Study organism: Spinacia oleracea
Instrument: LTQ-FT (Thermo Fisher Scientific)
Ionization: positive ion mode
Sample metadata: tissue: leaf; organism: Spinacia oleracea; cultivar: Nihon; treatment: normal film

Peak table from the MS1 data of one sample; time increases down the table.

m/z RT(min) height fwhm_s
304.640 0.60 8.6e3 53
811.921 1.09 2.3e4 32
308.001 1.13 7.6e3 43
304.640 1.63 8.9e3 132
308.001 1.76 7.9e3 38
203.098 2.46 9.3e3 28
308.001 2.46 8.7e3 22
308.001 2.77 7.9e3 36
405.207 3.19 1.4e4 11
1361.272 3.19 1.3e4 11
405.458 3.19 1.1e4 11
203.098 3.19 1.1e4 14
309.998 3.19 9.4e3 105
614.268 6.20 2.3e4 10
691.049 6.20 2.2e4 12
552.843 6.20 2.0e4 10
789.766 6.20 1.9e4 12
502.586 6.20 1.4e4 10
425.267 6.20 1.3e4 10
460.704 6.20 1.2e4 10
368.565 6.20 9.0e3 10
394.886 6.20 7.7e3 12
691.061 6.23 1.1e4 12
614.281 6.23 1.0e4 14
552.853 6.23 9.6e3 8
789.781 6.23 9.1e3 12
204.086 6.26 1.1e4 15
446.187 6.29 8.6e3 8
652.230 6.33 7.9e3 13
723.197 6.36 2.5e4 7
342.140 6.36 1.5e4 9
325.118 6.36 1.3e4 9
162.558 6.36 1.2e4 6
289.092 6.36 1.0e4 8
204.087 6.36 1.0e4 9
505.177 6.36 9.0e3 9
360.150 6.36 8.6e3 7
502.578 6.36 7.8e3 10
378.036 6.39 2.2e4 15
361.134 6.39 2.1e4 11
108.372 6.39 2.0e4 7
487.166 6.39 1.7e4 7
543.133 6.39 1.3e4 9
219.026 6.39 9.3e3 9
325.119 6.42 8.5e3 7
579.214 6.45 1.2e4 7
118.086 6.51 2.6e4 11
368.576 6.51 2.5e4 11
223.507 6.51 2.1e4 13
325.207 6.51 2.1e4 16
345.535 6.54 2.8e4 15
359.744 6.54 2.5e4 13
345.524 6.54 2.3e4 13
325.211 6.54 1.8e4 11
118.086 6.57 2.8e4 11
359.752 6.57 2.1e4 9
223.504 6.57 1.9e4 11
552.872 6.60 2.6e4 20
327.691 6.60 1.1e4 15
353.085 6.66 1.7e4 7
315.129 6.66 1.6e4 7
493.118 6.69 1.7e4 7
610.285 6.74 2.5e4 10
425.252 6.74 1.9e4 25
380.032 6.74 1.6e4 19
368.564 6.77 2.6e4 8
157.097 6.77 2.0e4 7
327.697 6.77 1.2e4 10
327.707 6.77 1.2e4 15
269.793 6.77 1.0e4 12
157.096 6.77 1.0e4 10
215.340 6.77 1.0e4 17
364.269 6.80 2.1e4 7
1407.430 6.80 1.8e4 5
502.596 6.83 3.0e4 12
425.274 6.83 2.6e4 11
552.877 6.89 1.4e4 5
1117.392 6.89 8.1e3 9
811.273 6.92 1.9e4 9
162.556 6.92 1.6e4 11
829.284 6.92 1.2e4 15
204.087 6.92 1.1e4 17
384.151 6.92 7.6e3 11
1198.417 6.95 2.8e4 13
394.910 6.95 1.4e4 11
460.724 6.95 1.3e4 13
684.257 6.95 1.1e4 11
1369.977 6.95 1.1e4 11
368.583 6.95 9.3e3 9
687.175 6.95 8.1e3 7
705.186 6.98 2.1e4 17
235.180 6.98 1.9e4 31
425.282 6.98 1.0e4 13
222.097 6.98 9.0e3 9
1279.444 6.98 7.9e3 9
523.188 7.01 2.9e4 19
691.081 7.01 2.5e4 13
263.017 7.01 2.4e4 8
789.806 7.01 1.9e4 13
1108.385 7.01 1.3e4 11
